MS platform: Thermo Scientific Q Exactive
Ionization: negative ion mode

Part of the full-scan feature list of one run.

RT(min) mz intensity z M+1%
10.75 116.072 7.6e7 - -
10.76 117.075 4.4e6 - -
10.81 251.071 3.5e6 1 8
10.82 131.035 1.4e7 - -
10.86 188.056 3.2e6 1 8
11.03 302.156 1.6e6 1 6
11.25 251.071 4.3e6 - -
11.26 195.051 1.2e7 - -
11.27 248.072 2.7e7 - -
11.27 371.160 9.5e6 - -
11.28 188.056 4.1e6 1 8
11.30 184.073 7.2e6 - -
11.32 118.041 1.0e7 - -
11.33 245.098 5.1e7 1 2
11.33 167.066 8.2e6 - -
11.33 123.048 7.5e6 - -
11.34 92.035 1.4e7 - -
11.34 74.024 7.8e6 - -
11.34 105.038 5.0e6 - -
11.34 149.055 4.7e6 - -
11.34 134.895 2.2e6 - -
11.34 136.052 1.8e6 - -
11.35 185.076 8.8e7 - -
11.35 221.053 3.7e7 1 0
11.35 244.094 4.2e6 - -
11.35 220.050 2.9e6 - -
11.36 73.029 1.7e6 1 4
11.36 247.069 2.3e6 - -
11.40 378.150 2.1e6 - -
11.45 117.019 1.6e7 - -
11.46 379.146 1.2e7 - -
11.56 134.895 3.9e6 - -
11.81 103.004 9.4e6 1 3
11.89 182.010 1.9e6 1 8
12.08 146.966 3.2e6 - -
12.55 99.006 1.8e6 - -
12.59 114.936 4.9e6 1 2
12.61 116.935 2.3e6 1 3
12.62 123.902 1.2e7 1 1
12.62 127.897 1.8e6 - -
12.81 146.046 3.6e7 1 6
12.81 102.056 3.1e6 - -
12.81 128.035 2.9e6 1 6
12.85 134.895 1.1e7 - -
12.85 307.081 4.4e6 - -
12.85 136.892 3.8e6 - -
12.85 96.970 2.8e6 - -
12.85 132.868 2.6e6 - -
12.85 134.865 2.0e6 - -
12.86 306.077 3.9e7 - -
12.86 328.059 1.8e6 1 12
12.87 308.073 1.7e6 1 12
12.88 134.895 6.8e6 - -
12.88 136.892 2.2e6 - -
12.88 96.970 1.9e6 - -
12.93 147.030 7.1e6 1 6
12.93 133.014 3.6e7 1 5
12.93 115.004 2.1e6 - -
12.95 236.988 1.8e6 1 3
12.97 404.044 2.4e6 1 11
12.99 606.075 4.9e6 1 19
13.00 96.960 1.0e8 1 0
13.00 194.928 1.4e7 - -
13.03 118.051 2.1e7 - -
13.07 173.009 6.2e6 1 7
13.12 175.025 2.5e6 1 6
13.15 145.062 2.5e7 1 6
13.15 565.048 7.9e6 1 19
13.15 321.088 1.8e6 1 9
13.17 304.115 3.0e6 1 13
13.23 74.025 5.8e6 1 3
13.26 346.056 2.1e6 1 10
13.34 214.049 2.0e7 1 6
13.34 579.028 3.3e6 1 17
13.38 104.035 1.0e7 - -
13.40 662.103 4.6e6 1 26
13.43 316.117 9.0e6 1 11
13.43 337.083 2.2e6 1 10
13.43 242.080 1.8e6 1 9
13.43 174.088 1.7e6 1 6
13.46 426.023 3.2e6 - -
13.51 667.065 2.7e7 1 31
13.51 333.029 1.1e7 2 26
13.51 611.146 6.7e6 1 25
13.51 334.027 5.2e6 2 28
13.51 670.063 3.8e6 - -
13.51 671.058 2.6e6 1 25
13.51 116.929 2.5e6 - -
13.51 166.015 2.2e6 - -
13.51 305.069 2.1e6 2 25
13.51 273.002 2.0e6 1 6
13.57 217.003 3.4e6 1 6
13.57 132.030 2.1e6 1 5
13.60 191.020 2.2e7 1 7
13.60 505.988 9.6e6 1 11
13.63 134.895 1.0e7 - -
13.63 132.946 5.5e6 - -
13.63 136.892 3.2e6 - -
13.63 134.943 2.0e6 - -
13.66 196.895 5.9e6 - -
13.66 96.961 4.1e6 - -
13.66 123.902 3.4e6 - -
13.69 239.077 4.6e6 1 10
13.69 179.056 3.7e6 1 7
13.71 97.007 1.7e6 - -
13.74 96.970 3.3e8 1 0
13.74 194.946 9.3e7 1 0
13.74 176.936 3.6e7 1 0
13.74 292.924 3.2e7 1 1
13.74 390.901 6.9e6 - -
13.74 156.991 3.1e6 1 3
13.74 314.906 2.8e6 - -
13.74 158.925 2.1e6 - -
13.74 412.883 2.0e6 - -
13.74 488.877 2.0e6 - -
13.77 78.959 4.9e7 1 0
13.77 216.928 5.3e6 - -
13.77 174.947 3.9e6 - -
13.77 96.933 1.8e6 - -
13.83 178.973 5.1e6 1 3
13.83 114.936 1.7e6 - -
13.97 86.000 2.0e6 - -
14.20 96.940 1.6e6 - -
14.28 96.939 2.1e6 - -
14.43 168.043 7.5e6 - -
14.43 280.036 4.6e6 1 6
14.49 242.080 2.1e7 1 8
14.77 134.895 1.6e6 - -
15.81 196.895 3.1e6 1 0
16.76 94.981 7.2e6 - -
16.78 155.002 1.4e7 - -
16.78 89.024 1.8e6 - -
16.83 151.061 2.1e6 - -
16.84 140.963 2.6e6 1 4
16.84 141.070 3.0e6 - -
16.85 176.984 1.7e6 - -
16.86 126.905 1.8e6 - -
16.89 178.973 1.1e7 - -
16.89 140.962 3.1e6 - -
16.90 204.971 3.0e6 - -
16.91 260.976 5.9e6 - -
16.91 142.996 4.1e6 - -
16.91 286.974 2.3e6 1 7
16.92 140.963 7.1e6 - -
16.92 146.966 4.0e6 - -
16.92 140.951 2.3e6 - -
16.95 246.981 9.8e6 - -
16.95 78.959 2.2e6 - -
16.96 99.006 2.0e7 - -
16.96 116.972 1.7e6 - -
16.97 141.070 9.9e6 - -
16.97 328.984 7.2e6 - -
16.97 141.081 3.1e6 1 5
16.98 368.977 2.3e6 - -
16.98 116.972 1.7e6 - -
16.99 140.962 8.6e6 - -
16.99 342.979 1.7e6 - -
16.99 282.958 5.4e6 - -
17.00 181.009 2.7e7 - -
17.00 119.017 7.6e6 1 4
17.00 141.082 3.6e6 - -
17.00 179.038 9.0e6 1 6
17.00 143.991 3.6e6 - -
17.02 140.963 1.1e7 1 4
17.02 140.951 3.5e6 - -
17.03 116.972 2.1e6 - -
17.04 450.980 1.9e6 1 17
17.05 141.070 1.3e7 - -
17.05 141.082 3.5e6 - -
17.05 223.127 1.9e6 - -
17.06 140.951 3.3e6 - -
17.08 264.016 2.0e6 - -
17.08 140.953 4.5e6 - -
17.08 116.972 2.1e6 - -
17.09 140.963 1.3e7 1 4
17.09 222.914 2.1e6 1 5
17.09 304.854 1.6e6 - -
17.10 141.073 2.3e6 - -
17.12 263.013 2.9e7 - -
17.12 141.081 4.7e6 - -
17.12 127.001 3.6e6 - -
17.13 141.082 4.2e6 - -
17.13 446.964 2.6e6 - -
17.14 345.016 2.8e7 - -
17.14 410.987 1.0e7 1 10
17.14 528.967 1.9e6 - -
17.14 140.953 4.8e6 1 5
17.18 141.070 1.4e7 - -
17.19 140.953 5.0e6 - -
17.19 492.990 9.0e6 - -
17.19 140.965 8.8e6 - -
17.19 533.992 2.8e6 1 11
17.19 346.019 2.5e6 - -
17.21 140.962 8.0e6 - -
17.21 627.976 1.8e6 - -
17.22 141.070 1.5e7 - -
17.23 116.973 2.0e6 - -
17.24 427.019 1.4e7 - -
17.26 141.081 5.2e6 1 5
17.26 364.961 4.1e6 - -
17.26 574.994 1.2e7 - -
17.27 428.023 1.8e6 1 26
17.28 140.965 1.3e7 - -
17.28 140.952 5.3e6 1 5
17.31 553.011 3.3e6 - -
17.32 140.962 7.1e6 - -
17.32 141.080 5.2e6 - -
17.35 141.070 1.6e7 - -
17.35 140.952 5.4e6 - -
17.35 140.962 7.1e6 - -
17.37 141.081 5.3e6 - -
17.40 140.953 5.3e6 - -
17.40 222.916 2.2e6 1 5
17.40 304.857 1.9e6 1 8
17.42 591.025 2.2e6 - -
17.42 740.003 1.8e6 - -
17.43 119.017 3.1e6 - -
17.44 656.997 1.1e7 - -
17.44 509.022 6.9e6 - -
17.44 822.005 1.7e6 1 24
17.45 141.017 1.2e9 - -
17.45 223.126 3.0e6 - -
17.45 305.193 2.6e6 - -
17.51 140.963 1.7e7 1 4
17.51 140.953 5.8e6 - -
17.51 222.914 3.0e6 1 5
17.51 304.854 2.6e6 - -
17.54 140.961 2.7e6 - -
17.54 140.964 1.3e7 1 5
17.55 616.497 1.6e6 - -
17.57 141.071 1.5e7 1 5
17.57 223.126 2.6e6 - -
17.58 305.193 2.5e6 - -
17.59 140.966 4.5e6 - -
17.60 306.027 2.6e7 - -
17.60 658.001 2.0e6 - -
17.60 635.041 1.7e6 - -
17.61 697.999 3.0e6 1 19
17.62 140.963 1.6e7 - -
17.62 604.014 2.1e6 - -
17.62 140.953 5.8e6 - -
17.62 222.914 2.8e6 - -
17.62 705.986 1.7e6 - -
17.64 307.028 5.2e6 - -
17.66 140.964 1.6e7 1 5
17.66 305.023 2.9e8 - -
17.66 223.020 2.8e8 1 7
17.66 387.026 1.9e8 1 11
17.66 469.029 1.1e8 - -
17.66 142.020 5.7e7 1 19
17.66 633.036 3.5e7 1 17
17.66 552.036 9.3e6 - -
17.66 141.081 5.4e6 - -
17.66 903.006 4.6e6 - -
17.66 615.996 4.3e6 - -
17.66 471.034 3.5e6 1 13
17.66 645.017 2.9e6 - -
17.66 727.020 2.6e6 - -
17.66 985.008 2.5e6 - -
17.67 798.045 2.2e6 - -
17.68 821.003 7.4e6 - -
17.68 780.001 2.0e6 1 20
17.68 809.022 1.9e6 2 49
17.68 575.998 1.7e6 - -
17.69 551.032 6.1e7 - -
17.69 141.070 1.7e7 1 4
17.69 470.033 1.4e7 - -
17.69 879.045 4.2e6 - -
17.69 223.126 2.9e6 - -
17.69 768.021 2.7e6 - -
17.69 305.193 2.6e6 1 6
17.69 553.037 2.4e6 - -
17.69 961.047 1.7e6 - -
17.70 739.000 9.3e6 - -
17.70 686.018 3.1e6 2 42
17.71 715.039 2.0e7 1 23
17.71 797.042 8.9e6 - -
17.71 140.953 5.7e6 - -
17.71 140.966 4.3e6 - -
17.73 127.001 2.7e6 - -
17.74 140.963 1.5e7 1 4
17.74 222.913 2.8e6 - -
17.74 304.852 2.5e6 1 6
17.75 836.977 2.4e6 - -
17.76 731.013 5.5e6 1 20
17.76 813.016 2.5e6 - -
17.76 485.003 2.3e7 1 13
17.76 567.007 1.5e7 1 16
17.76 918.980 1.6e6 1 31
17.77 649.010 9.4e6 1 19
17.77 140.953 5.3e6 1 5
17.77 754.974 4.1e6 1 19
17.77 664.984 3.6e6 1 25
17.77 746.987 2.3e6 1 25
17.77 623.983 2.0e6 - -
17.78 487.003 1.7e6 1 16
17.78 320.997 4.2e7 1 8
17.78 403.000 3.6e7 1 11
17.78 238.994 1.7e7 - -
17.78 672.971 4.5e6 1 20
17.78 418.974 4.2e6 1 11
17.78 500.977 4.1e6 1 14
17.78 582.981 4.1e6 - -
17.78 590.968 3.7e6 1 15
17.78 336.971 3.6e6 1 11
17.78 524.996 2.3e6 - -
17.80 360.990 7.9e6 1 9
17.80 442.993 5.2e6 1 12
17.80 376.964 1.6e6 - -
17.80 156.991 6.6e7 1 5
17.80 278.987 6.5e6 1 6
17.81 508.964 2.9e6 - -
17.81 426.961 2.7e6 1 11
17.82 140.953 3.7e6 - -
17.82 94.981 2.1e6 - -
17.82 141.070 1.1e7 1 4
17.83 141.071 9.6e6 1 5
17.83 158.989 4.9e6 - -
17.83 140.965 9.1e6 1 4
17.83 179.038 8.4e6 1 6
17.83 119.017 7.3e6 1 3
17.83 344.959 2.5e6 1 10
17.84 142.996 4.9e6 - -
17.85 262.955 2.8e6 - -
17.86 246.981 7.3e6 1 7
17.87 141.070 6.1e6 - -
17.88 146.966 2.7e6 - -
17.88 286.974 1.8e6 1 8
17.91 94.981 4.9e6 - -
17.93 178.973 1.1e7 - -
17.93 204.971 2.4e6 - -
17.94 96.970 2.3e7 - -
17.95 78.959 3.2e6 - -
17.95 145.098 1.9e6 1 7
